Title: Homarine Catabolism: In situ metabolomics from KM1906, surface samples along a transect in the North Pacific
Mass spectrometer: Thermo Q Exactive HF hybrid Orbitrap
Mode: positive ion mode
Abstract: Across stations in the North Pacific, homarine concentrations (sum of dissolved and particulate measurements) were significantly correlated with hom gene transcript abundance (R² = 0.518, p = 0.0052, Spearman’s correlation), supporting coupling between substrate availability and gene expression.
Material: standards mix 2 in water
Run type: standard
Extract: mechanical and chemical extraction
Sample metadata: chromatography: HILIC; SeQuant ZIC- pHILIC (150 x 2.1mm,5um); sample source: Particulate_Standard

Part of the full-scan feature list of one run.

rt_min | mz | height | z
7.31 | 276.108 | 5.7e6 | 1
7.31 | 294.118 | 5.5e6 | 1
7.31 | 62.061 | 5.6e5 | -
7.31 | 339.130 | 1.9e5 | 1
7.33 | 138.055 | 6.6e5 | -
7.33 | 86.061 | 3.6e5 | -
7.34 | 609.212 | 5.2e5 | -
7.34 | 317.104 | 5.0e5 | 1
7.34 | 332.074 | 1.7e5 | -
7.39 | 144.066 | 2.8e5 | -
7.39 | 397.182 | 2.6e5 | -
7.40 | 339.176 | 1.1e6 | 1
7.40 | 186.076 | 3.9e5 | -
7.43 | 62.061 | 6.0e5 | -
7.51 | 88.076 | 6.0e5 | -
7.51 | 584.181 | 2.2e5 | 1
7.60 | 62.061 | 5.7e5 | -
7.68 | 137.046 | 1.8e7 | 1
7.68 | 269.088 | 5.0e6 | 1
7.68 | 291.070 | 3.6e6 | 1
7.68 | 314.146 | 9.6e5 | 1
7.68 | 332.097 | 3.7e5 | 1
7.68 | 307.044 | 3.5e5 | -
7.68 | 372.151 | 3.4e5 | 1
7.68 | 138.043 | 2.8e5 | -
7.68 | 327.141 | 2.3e5 | -
7.69 | 559.151 | 5.4e5 | 1
7.71 | 111.092 | 3.9e5 | 1
7.77 | 95.061 | 5.8e5 | -
7.77 | 88.076 | 5.4e5 | -
7.84 | 139.050 | 7.8e7 | 1
7.84 | 121.040 | 3.8e6 | 1
7.84 | 93.045 | 1.2e6 | 1
7.84 | 95.061 | 5.9e5 | -
7.84 | 180.077 | 2.1e5 | -
7.86 | 140.038 | 7.5e6 | 1
7.86 | 162.020 | 9.6e5 | -
7.86 | 184.002 | 3.0e5 | -
7.86 | 389.031 | 2.3e5 | -
7.86 | 279.068 | 1.8e5 | -
7.87 | 70.066 | 2.1e5 | -
7.89 | 60.045 | 3.1e5 | -
7.93 | 92.037 | 9.5e5 | -
7.93 | 124.087 | 6.4e5 | -
7.95 | 130.159 | 2.3e5 | -
7.96 | 102.128 | 6.0e5 | 1
8.08 | 113.048 | 1.8e5 | -
8.10 | 105.074 | 1.6e5 | -
8.11 | 148.097 | 3.9e6 | 1
8.11 | 171.113 | 1.1e6 | -
8.11 | 190.107 | 8.1e5 | -
8.11 | 200.981 | 3.3e5 | -
8.11 | 102.092 | 2.5e5 | -
8.13 | 144.066 | 2.6e5 | -
8.16 | 130.086 | 3.7e5 | -
8.17 | 124.087 | 6.6e5 | -
8.19 | 112.051 | 2.3e7 | 1
8.19 | 244.093 | 1.2e7 | 1
8.19 | 487.179 | 1.1e7 | 1
8.19 | 95.025 | 3.7e5 | 1
8.19 | 113.048 | 2.6e5 | -
8.19 | 302.146 | 2.1e5 | -
8.25 | 204.087 | 2.5e6 | -
8.25 | 138.055 | 1.8e6 | 1
8.25 | 222.097 | 1.6e6 | 1
8.25 | 267.155 | 3.2e5 | -
8.25 | 168.066 | 1.8e5 | -
8.26 | 266.075 | 1.9e6 | 1
8.26 | 177.069 | 5.2e5 | -
8.26 | 509.161 | 2.0e5 | -
8.26 | 126.055 | 1.7e5 | -
8.29 | 186.076 | 1.1e6 | -
8.29 | 144.066 | 3.7e5 | -
8.29 | 205.090 | 2.5e5 | -
8.31 | 96.045 | 2.8e5 | -
8.32 | 395.142 | 1.6e6 | 1
8.32 | 122.081 | 5.1e5 | -
8.36 | 118.065 | 1.4e6 | -
8.36 | 417.124 | 2.0e5 | -
8.37 | 122.081 | 5.4e5 | -
8.39 | 131.070 | 1.6e5 | -
8.40 | 255.120 | 2.1e5 | -
8.42 | 152.057 | 1.9e7 | 1
8.42 | 336.165 | 5.5e5 | -
8.42 | 206.102 | 2.8e5 | -
8.43 | 280.175 | 5.6e5 | 1
8.43 | 87.045 | 2.5e5 | -
8.43 | 85.029 | 1.8e5 | -
8.45 | 197.115 | 5.0e5 | 1
8.45 | 153.054 | 3.4e5 | -
8.46 | 174.039 | 2.6e6 | 1
8.46 | 118.065 | 1.3e6 | -
8.46 | 257.100 | 4.2e5 | 1
8.46 | 325.088 | 2.8e5 | 1
8.46 | 395.129 | 1.9e5 | -
8.46 | 135.030 | 1.7e5 | -
8.48 | 118.087 | 1.4e6 | -
8.48 | 136.043 | 1.8e5 | -
8.48 | 190.013 | 1.6e5 | -
8.52 | 122.032 | 3.7e5 | -
8.54 | 121.032 | 4.3e7 | 1
8.54 | 122.035 | 1.9e6 | -
8.54 | 75.056 | 2.4e5 | -
8.54 | 179.085 | 2.2e5 | -
8.57 | 113.108 | 6.2e5 | -
8.58 | 123.036 | 1.7e5 | -
8.59 | 162.101 | 5.7e5 | -
8.61 | 88.076 | 5.7e5 | -
8.63 | 128.954 | 2.0e5 | -
8.64 | 160.097 | 1.0e8 | 1
8.64 | 244.079 | 2.2e6 | -
8.64 | 118.065 | 1.5e6 | -
8.64 | 100.076 | 2.9e5 | -
8.64 | 112.062 | 2.3e5 | -
8.65 | 62.061 | 7.4e5 | -
8.67 | 161.094 | 3.9e5 | -
8.68 | 218.150 | 4.3e5 | -
8.68 | 245.083 | 1.9e5 | -
8.70 | 146.081 | 1.7e5 | -
8.82 | 106.087 | 1.7e5 | -
8.85 | 232.118 | 9.2e6 | 1
8.85 | 254.100 | 4.1e5 | 1
8.85 | 130.086 | 2.1e5 | -
8.87 | 199.997 | 3.7e5 | -
8.88 | 311.058 | 1.9e5 | -
8.90 | 138.022 | 8.7e5 | 1
8.90 | 96.045 | 1.7e5 | -
8.91 | 156.033 | 5.3e6 | 1
8.91 | 178.015 | 1.0e6 | 1
8.94 | 118.065 | 1.3e6 | -
9.00 | 62.061 | 7.4e5 | -
9.00 | 61.040 | 3.8e5 | -
9.05 | 306.081 | 3.3e6 | -
9.05 | 113.108 | 5.4e5 | -
9.08 | 100.113 | 3.2e5 | -
9.09 | 307.085 | 3.8e5 | -
9.09 | 116.071 | 2.0e5 | -
9.11 | 322.055 | 3.3e5 | -
9.11 | 589.173 | 2.9e5 | 1
9.11 | 347.108 | 2.2e5 | 1
9.14 | 458.116 | 6.0e5 | -
9.14 | 121.032 | 1.6e5 | -
9.15 | 284.099 | 1.7e7 | 1
9.15 | 152.057 | 1.3e7 | 1
9.15 | 479.094 | 3.3e5 | -
9.15 | 567.191 | 2.6e5 | 1
9.17 | 213.099 | 4.5e5 | -
9.17 | 135.030 | 3.4e5 | -
9.18 | 153.054 | 2.3e5 | -
9.21 | 86.061 | 5.6e5 | -
9.23 | 212.095 | 6.4e6 | -
9.23 | 457.112 | 3.2e6 | -
9.23 | 194.085 | 5.7e5 | -
9.24 | 786.165 | 2.9e6 | 1
9.26 | 264.133 | 1.0e6 | -
9.26 | 87.045 | 6.6e5 | -
9.30 | 262.129 | 7.1e7 | 1
9.30 | 134.081 | 2.9e5 | -
9.30 | 324.165 | 2.0e5 | -
9.32 | 87.045 | 9.4e5 | -
9.32 | 189.076 | 3.0e5 | -
9.33 | 266.160 | 1.6e6 | 1
9.33 | 206.102 | 6.4e5 | -
9.33 | 238.128 | 2.4e5 | -
9.35 | 808.147 | 4.1e5 | 1
9.35 | 211.058 | 2.1e5 | -
9.36 | 104.071 | 4.6e6 | -
9.36 | 243.084 | 1.9e6 | 1
9.36 | 85.029 | 3.7e5 | -
9.36 | 105.055 | 3.4e5 | -
9.36 | 116.107 | 1.9e5 | -
9.41 | 92.037 | 8.7e5 | -
9.41 | 105.074 | 2.5e5 | -
9.41 | 245.082 | 1.8e5 | -
9.44 | 60.045 | 4.5e5 | -
9.47 | 101.071 | 2.8e5 | -
9.50 | 118.087 | 1.2e6 | -
9.50 | 127.073 | 5.4e5 | -
9.50 | 98.084 | 2.2e5 | -
9.50 | 272.970 | 1.8e5 | -
9.51 | 143.081 | 3.9e8 | 1
9.51 | 211.094 | 3.7e6 | -
9.51 | 229.104 | 1.9e6 | 1
9.51 | 201.135 | 3.8e5 | -
9.53 | 97.077 | 5.8e6 | 1
9.53 | 144.079 | 3.1e6 | 1
9.53 | 142.638 | 4.4e5 | -
9.53 | 68.050 | 4.2e5 | -
9.53 | 143.527 | 4.1e5 | -
9.53 | 451.115 | 3.9e5 | -
9.53 | 400.887 | 1.8e5 | -
9.54 | 132.102 | 6.8e7 | 1
9.54 | 128.954 | 3.1e5 | -
9.54 | 227.291 | 2.0e5 | -
9.57 | 133.099 | 3.0e5 | -
9.59 | 86.061 | 5.2e5 | -
9.59 | 134.106 | 2.8e5 | -
9.60 | 207.069 | 2.7e5 | -
9.65 | 174.039 | 2.9e5 | -
9.66 | 447.159 | 2.2e6 | 1
